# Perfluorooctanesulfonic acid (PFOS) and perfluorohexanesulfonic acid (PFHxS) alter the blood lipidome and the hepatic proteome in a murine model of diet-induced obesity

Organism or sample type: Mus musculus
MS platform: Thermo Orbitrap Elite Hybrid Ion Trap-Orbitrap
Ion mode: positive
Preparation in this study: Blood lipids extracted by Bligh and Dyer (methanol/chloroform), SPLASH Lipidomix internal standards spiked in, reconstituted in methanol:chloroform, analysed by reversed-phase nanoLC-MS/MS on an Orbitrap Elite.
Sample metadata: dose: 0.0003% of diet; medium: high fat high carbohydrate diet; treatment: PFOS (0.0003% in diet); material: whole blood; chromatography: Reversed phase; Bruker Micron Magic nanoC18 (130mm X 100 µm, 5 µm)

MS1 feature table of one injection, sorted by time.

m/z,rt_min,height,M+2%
355.434,44.46,1.7e3,-
354.583,44.46,1.3e3,-
355.398,44.46,1.2e3,-
370.164,44.46,8.3e2,-
354.675,44.52,2.1e3,-
414.057,44.52,1.7e3,-
355.492,44.52,1.6e3,-
354.712,44.52,1.5e3,-
355.587,44.52,1.3e3,-
354.588,44.52,1.3e3,-
428.613,44.52,1.0e3,-
389.112,44.54,4.5e3,-
354.650,44.54,2.0e3,-
354.777,44.54,1.9e3,-
355.482,44.54,1.7e3,-
355.597,44.54,1.7e3,-
428.698,44.54,1.3e3,-
354.681,44.54,1.1e3,-
354.552,44.54,9.6e2,-
428.585,44.54,8.1e2,-
354.192,44.56,4.1e3,-
354.807,44.56,3.3e3,-
354.735,44.56,1.8e3,-
354.725,44.56,1.6e3,-
354.638,44.56,1.6e3,-
355.505,44.56,1.3e3,-
435.086,44.56,1.3e3,-
355.381,44.56,1.2e3,-
354.763,44.56,1.2e3,-
355.591,44.56,1.1e3,-
428.518,44.56,9.7e2,-
449.113,44.58,9.7e3,-
355.335,44.58,2.2e3,-
355.438,44.58,1.5e3,-
354.614,44.58,1.5e3,-
354.563,44.58,1.4e3,-
428.645,44.58,9.8e2,-
413.058,44.61,8.4e3,-
354.543,44.61,3.1e3,-
581.121,44.61,2.4e3,-
428.388,44.61,2.3e3,-
428.739,44.61,2.2e3,-
354.609,44.61,2.1e3,-
354.595,44.61,1.9e3,-
354.655,44.61,1.8e3,-
355.367,44.61,1.7e3,-
428.478,44.61,1.5e3,-
428.673,44.61,1.5e3,-
354.730,44.61,1.5e3,-
355.426,44.61,1.5e3,-
429.483,44.61,1.5e3,-
1023.214,44.61,1.5e3,-
355.388,44.61,1.5e3,-
354.709,44.61,1.4e3,-
354.575,44.61,1.4e3,-
641.069,44.61,1.3e3,-
428.638,44.61,1.2e3,-
355.488,44.61,1.2e3,-
354.771,44.61,1.1e3,-
428.500,44.61,9.8e2,-
354.346,44.68,1.2e3,-
850.249,44.89,5.0e3,44
381.298,44.89,3.4e3,-
427.926,44.89,3.1e3,-
734.567,44.89,2.6e3,-
428.537,44.89,1.7e3,-
1170.274,44.89,1.6e3,-
429.442,44.89,1.6e3,-
507.065,44.89,1.6e3,-
413.267,44.89,1.5e3,-
429.636,44.89,1.4e3,-
547.095,44.89,1.4e3,-
808.583,44.89,1.3e3,-
393.297,44.89,1.2e3,-
581.083,44.89,1.1e3,-
559.131,44.89,1.0e3,-
876.178,44.89,9.0e2,-
485.114,44.89,8.2e2,-
460.951,44.96,1.2e4,-
818.210,44.96,9.9e3,-
760.583,44.96,8.8e3,-
758.567,44.96,8.3e3,-
399.006,44.96,7.4e3,-
419.031,44.96,7.4e3,-
726.162,44.96,6.8e3,28
799.180,44.96,6.7e3,57
788.614,44.96,5.0e3,-
369.352,44.96,5.0e3,-
397.117,44.96,3.7e3,-
493.049,44.96,3.3e3,-
608.987,44.96,3.1e3,46
491.035,44.96,2.6e3,-
1095.255,44.96,2.5e3,69
810.598,44.96,2.4e3,-
404.979,44.96,2.3e3,-
443.068,44.96,1.7e3,-
714.089,44.96,1.6e3,-
519.101,44.96,1.4e3,-
517.122,44.96,1.3e3,-
428.564,44.96,1.2e3,-
